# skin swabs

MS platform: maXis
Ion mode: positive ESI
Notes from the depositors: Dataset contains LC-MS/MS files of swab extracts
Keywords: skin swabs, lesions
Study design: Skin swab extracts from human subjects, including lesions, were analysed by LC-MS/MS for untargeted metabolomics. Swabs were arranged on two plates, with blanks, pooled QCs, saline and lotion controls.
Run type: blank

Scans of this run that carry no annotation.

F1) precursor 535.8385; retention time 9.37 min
mz=259.8014 int=31
mz=268.0915 int=21
mz=273.7997 int=31
mz=282.2810 int=100
mz=283.2858 int=27
mz=289.7835 int=20
mz=291.0221 int=21
mz=291.1807 int=23
mz=318.7995 int=36
mz=319.0477 int=23
mz=363.7923 int=36
mz=379.7881 int=23
mz=381.7900 int=23
mz=408.7852 int=21
mz=426.8089 int=30
mz=426.8400 int=21
mz=447.7698 int=26
mz=469.7992 int=21
mz=471.7986 int=42
mz=472.8015 int=27
mz=477.2963 int=38
mz=502.5098 int=23

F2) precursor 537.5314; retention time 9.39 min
mz=228.7925 int=28
mz=244.0860 int=24
mz=274.8038 int=51
mz=282.2791 int=100
mz=289.7873 int=43
mz=290.7913 int=30
mz=300.2997 int=25
mz=309.3296 int=29
mz=318.7927 int=58
mz=371.0945 int=26
mz=379.7846 int=46
mz=380.7803 int=31
mz=408.7934 int=29
mz=453.8136 int=39
mz=471.8015 int=50
mz=471.8459 int=29
mz=472.7785 int=31
mz=483.0534 int=31
mz=489.8075 int=25
mz=499.2168 int=30
mz=515.9575 int=27
mz=537.5330 int=30

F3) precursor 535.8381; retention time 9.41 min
mz=228.7921 int=25
mz=254.2446 int=28
mz=273.0242 int=25
mz=274.8067 int=61
mz=282.2779 int=82
mz=299.3037 int=22
mz=307.7994 int=27
mz=316.7884 int=26
mz=318.7916 int=36
mz=337.8062 int=21
mz=350.1368 int=31
mz=363.7885 int=100
mz=371.1367 int=31
mz=379.7837 int=41
mz=404.8138 int=26
mz=489.8062 int=79
mz=490.8066 int=27
mz=491.8041 int=26
mz=494.5552 int=22
mz=512.8264 int=45
mz=513.8146 int=27
mz=533.3378 int=25

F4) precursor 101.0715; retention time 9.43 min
mz=79.3515 int=5
mz=101.0690 int=100

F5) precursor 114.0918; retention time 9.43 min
mz=113.0683 int=49
mz=113.9659 int=12
mz=114.0913 int=100
mz=114.1534 int=5

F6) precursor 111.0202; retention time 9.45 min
mz=110.0737 int=100
mz=111.0536 int=40
mz=111.0671 int=38
mz=111.0922 int=31

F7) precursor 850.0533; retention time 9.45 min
mz=125.1357 int=15
mz=204.0955 int=17
mz=244.9464 int=14
mz=248.9087 int=13
mz=292.9374 int=14
mz=328.9734 int=16
mz=340.9470 int=15
mz=393.2821 int=12
mz=460.0007 int=14
mz=543.9417 int=11
mz=563.9655 int=24
mz=595.8116 int=12
mz=635.9649 int=21
mz=675.9865 int=27
mz=695.9920 int=12
mz=726.0144 int=13
mz=807.8321 int=13
mz=807.9996 int=100
mz=808.1328 int=23
mz=809.0127 int=31
mz=810.0079 int=25
mz=847.0938 int=12

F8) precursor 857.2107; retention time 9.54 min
mz=224.0616 int=13
mz=267.0034 int=12
mz=299.0803 int=21
mz=327.9746 int=13
mz=343.0215 int=28
mz=356.0774 int=18
mz=357.0730 int=27
mz=361.0253 int=20
mz=371.0946 int=13
mz=373.1028 int=13
mz=374.0971 int=16
mz=375.0942 int=11
mz=389.1127 int=12
mz=445.1160 int=20
mz=447.1091 int=21
mz=447.1390 int=14
mz=448.1251 int=21
mz=783.5704 int=11
mz=820.2122 int=15
mz=854.2546 int=13
mz=855.2043 int=100
mz=857.2049 int=93

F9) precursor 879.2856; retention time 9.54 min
mz=255.1551 int=21
mz=274.1880 int=33
mz=320.1009 int=20
mz=329.9065 int=26
mz=339.0251 int=11
mz=389.0124 int=20
mz=445.1189 int=21
mz=471.8002 int=24
mz=487.4020 int=23
mz=488.1125 int=19
mz=504.1075 int=18
mz=531.9388 int=17
mz=533.2833 int=19
mz=610.9335 int=24
mz=686.5540 int=18
mz=708.2644 int=22
mz=785.7946 int=29
mz=794.8947 int=14
mz=814.0051 int=20
mz=877.7156 int=17
mz=879.2758 int=100

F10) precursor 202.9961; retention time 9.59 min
mz=132.9594 int=51
mz=133.9733 int=64
mz=134.9615 int=84
mz=142.9743 int=100
mz=148.0825 int=46
mz=160.1114 int=55
mz=160.9482 int=69
mz=173.0980 int=58
mz=174.1256 int=41
mz=181.9766 int=83
mz=184.0925 int=27
mz=186.1107 int=72

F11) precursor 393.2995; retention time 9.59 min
mz=123.1161 int=4
mz=218.1017 int=4
mz=237.1401 int=13
mz=275.1336 int=4
mz=334.1327 int=17
mz=343.0586 int=11
mz=349.1972 int=13
mz=355.2038 int=13
mz=393.3012 int=100

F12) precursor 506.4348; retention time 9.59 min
mz=82.9902 int=54
mz=159.9790 int=26
mz=183.2106 int=100
mz=197.1001 int=30
mz=229.0061 int=25
mz=254.2459 int=52
mz=265.1042 int=21
mz=265.1937 int=22
mz=271.2820 int=18
mz=282.2818 int=28
mz=321.8450 int=30
mz=341.1349 int=17
mz=376.2489 int=17
mz=386.1746 int=18
mz=407.1473 int=33
mz=420.9996 int=26
mz=438.9351 int=24
mz=447.4022 int=47
mz=465.1757 int=16
mz=468.9599 int=8
mz=484.9895 int=26
mz=486.3699 int=18

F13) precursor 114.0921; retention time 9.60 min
mz=114.0921 int=100
mz=114.1242 int=17
mz=114.3042 int=5

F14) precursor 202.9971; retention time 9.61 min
mz=133.9749 int=31
mz=160.9477 int=100
mz=161.9601 int=45
mz=162.9690 int=7
mz=179.9762 int=61
mz=186.1123 int=33
mz=187.9879 int=56
mz=198.0793 int=44

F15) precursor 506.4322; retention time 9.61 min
mz=85.0998 int=56
mz=113.1351 int=35
mz=141.1656 int=48
mz=158.9838 int=52
mz=183.2142 int=100
mz=184.2122 int=83
mz=203.0207 int=44
mz=226.2184 int=45
mz=254.2512 int=80
mz=265.1960 int=62
mz=270.1160 int=38
mz=271.2757 int=42
mz=282.0532 int=27
mz=282.2782 int=82
mz=299.3094 int=29
mz=312.8138 int=35
mz=404.7947 int=38
mz=446.3727 int=33
mz=447.4106 int=30
mz=448.4127 int=71
mz=466.9915 int=41
mz=485.8380 int=40

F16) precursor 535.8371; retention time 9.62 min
mz=201.8672 int=25
mz=218.8719 int=34
mz=253.2595 int=24
mz=272.7974 int=24
mz=273.8051 int=26
mz=282.2776 int=100
mz=299.3007 int=35
mz=299.8505 int=22
mz=318.7944 int=44
mz=322.9333 int=26
mz=336.0521 int=36
mz=342.9973 int=26
mz=363.7944 int=82
mz=380.7985 int=25
mz=426.7837 int=31
mz=471.8026 int=48
mz=478.2932 int=31
mz=489.8175 int=87
mz=490.3382 int=24
mz=490.8087 int=29
mz=496.1833 int=23
mz=512.7419 int=23

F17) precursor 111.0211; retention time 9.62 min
mz=99.5128 int=100
mz=100.5132 int=55
mz=108.5182 int=59
mz=109.5150 int=55

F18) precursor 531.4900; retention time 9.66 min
mz=97.0989 int=10
mz=205.1118 int=8
mz=244.8237 int=9
mz=258.9965 int=12
mz=274.8148 int=6
mz=291.9366 int=7
mz=339.1638 int=7
mz=361.8053 int=16
mz=363.2210 int=8
mz=377.3475 int=7
mz=406.7860 int=9
mz=426.7763 int=5
mz=450.0443 int=7
mz=451.7883 int=10
mz=486.0115 int=6
mz=486.1663 int=11
mz=488.0085 int=5
mz=492.7975 int=11
mz=513.4000 int=7
mz=528.4059 int=6
mz=529.4865 int=7
mz=531.4824 int=100

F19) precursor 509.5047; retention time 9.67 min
mz=170.9669 int=6
mz=183.2112 int=17
mz=184.2036 int=5
mz=226.2171 int=11
mz=249.1018 int=6
mz=253.2608 int=11
mz=254.2489 int=43
mz=271.2787 int=8
mz=282.2747 int=14
mz=283.2779 int=10
mz=310.3108 int=7
mz=447.4062 int=7
mz=447.8380 int=6
mz=448.0190 int=6
mz=453.7878 int=5
mz=453.8319 int=5
mz=468.9216 int=6
mz=469.3673 int=10
mz=485.8245 int=6
mz=489.4062 int=6
mz=507.3326 int=5
mz=509.5040 int=100

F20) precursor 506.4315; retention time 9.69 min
mz=82.9884 int=48
mz=99.1241 int=43
mz=113.1344 int=51
mz=183.2139 int=69
mz=184.2107 int=37
mz=215.8599 int=45
mz=224.2356 int=43
mz=254.2469 int=51
mz=265.1907 int=79
mz=281.2990 int=32
mz=282.2781 int=100
mz=282.3171 int=43
mz=307.2188 int=46
mz=364.8022 int=38
mz=413.1393 int=41
mz=446.9890 int=30
mz=447.3949 int=74
mz=469.3885 int=31
mz=476.9320 int=29
mz=485.8071 int=44
mz=490.8325 int=35
mz=504.4642 int=35

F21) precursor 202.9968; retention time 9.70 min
mz=116.9479 int=19
mz=117.9829 int=44
mz=133.9596 int=36
mz=156.9860 int=36
mz=158.1240 int=47
mz=159.0045 int=35
mz=159.0787 int=24
mz=160.9523 int=62
mz=161.9483 int=25
mz=161.9704 int=28
mz=163.9431 int=40
mz=178.9556 int=100
mz=179.9747 int=29
mz=180.0005 int=31
mz=180.9519 int=38
mz=186.1151 int=46
mz=196.9463 int=40

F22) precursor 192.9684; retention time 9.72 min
mz=109.9250 int=18
mz=140.9886 int=8
mz=151.9427 int=100
mz=152.9428 int=27
mz=169.9522 int=21
mz=170.0341 int=4
mz=176.1364 int=26
mz=183.0657 int=33
mz=192.9658 int=41

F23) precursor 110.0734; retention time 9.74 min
mz=97.9827 int=5
mz=110.0727 int=100

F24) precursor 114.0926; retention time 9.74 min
mz=113.0717 int=33
mz=114.0917 int=100

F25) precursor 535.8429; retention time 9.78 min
mz=105.0020 int=25
mz=112.9999 int=28
mz=117.9598 int=32
mz=201.0339 int=25
mz=246.8051 int=52
mz=251.0352 int=31
mz=274.8113 int=24
mz=282.2796 int=49
mz=289.7875 int=30
mz=296.8150 int=50
mz=299.3065 int=42
mz=316.7992 int=28
mz=318.7958 int=60
mz=363.7931 int=100
mz=364.7791 int=29
mz=379.7824 int=25
mz=381.8014 int=43
mz=416.7932 int=30
mz=426.7984 int=57
mz=453.7819 int=39
mz=489.7998 int=49
mz=494.8181 int=28

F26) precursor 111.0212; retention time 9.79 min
mz=78.9987 int=52
mz=95.0246 int=46
mz=111.0182 int=100

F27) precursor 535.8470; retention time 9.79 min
mz=165.0667 int=23
mz=202.1057 int=31
mz=233.8983 int=20
mz=274.8028 int=34
mz=281.2935 int=28
mz=282.2835 int=67
mz=290.7965 int=27
mz=299.3070 int=60
mz=316.8005 int=29
mz=318.7881 int=40
mz=319.7997 int=19
mz=336.8011 int=29
mz=361.7738 int=20
mz=363.7932 int=46
mz=453.7798 int=32
mz=471.7975 int=41
mz=487.8038 int=21
mz=487.8314 int=21
mz=488.8372 int=20
mz=489.8049 int=100
mz=494.8199 int=20
mz=512.8336 int=25

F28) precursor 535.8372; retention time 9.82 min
mz=199.8728 int=36
mz=229.8059 int=31
mz=254.2488 int=27
mz=273.7940 int=46
mz=274.8128 int=38
mz=282.2847 int=43
mz=283.2799 int=37
mz=296.0136 int=31
mz=299.3082 int=84
mz=318.7906 int=79
mz=363.7967 int=54
mz=408.8035 int=31
mz=453.7976 int=53
mz=454.7776 int=36
mz=469.8028 int=32
mz=471.7928 int=56
mz=472.8037 int=31
mz=487.8002 int=41
mz=489.8058 int=100
mz=505.8463 int=41
mz=510.8323 int=34
mz=512.8300 int=40

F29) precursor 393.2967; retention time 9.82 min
mz=119.9552 int=20
mz=182.0955 int=14
mz=182.8703 int=18
mz=183.9926 int=18
mz=192.0760 int=25
mz=192.9719 int=6
mz=224.1148 int=19
mz=225.0683 int=7
mz=226.0990 int=14
mz=247.0907 int=14
mz=251.1681 int=27
mz=263.0926 int=13
mz=276.0029 int=20
mz=282.3181 int=15
mz=291.1901 int=19
mz=340.3575 int=13
mz=345.0195 int=6
mz=377.3157 int=4
mz=393.3018 int=100

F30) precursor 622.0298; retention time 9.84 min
mz=228.9067 int=8
mz=291.9377 int=14
mz=310.9959 int=8
mz=316.9397 int=9
mz=325.1638 int=11
mz=378.0855 int=7
mz=388.9559 int=8
mz=393.2939 int=8
mz=393.9618 int=7
mz=433.8319 int=6
mz=458.3376 int=3
mz=537.5302 int=7
mz=539.9750 int=13
mz=540.0089 int=11
mz=540.0411 int=12
mz=549.1001 int=8
mz=580.3047 int=5
mz=583.0970 int=8
mz=583.9352 int=6
mz=619.4707 int=11
mz=620.3585 int=4
mz=622.0289 int=100
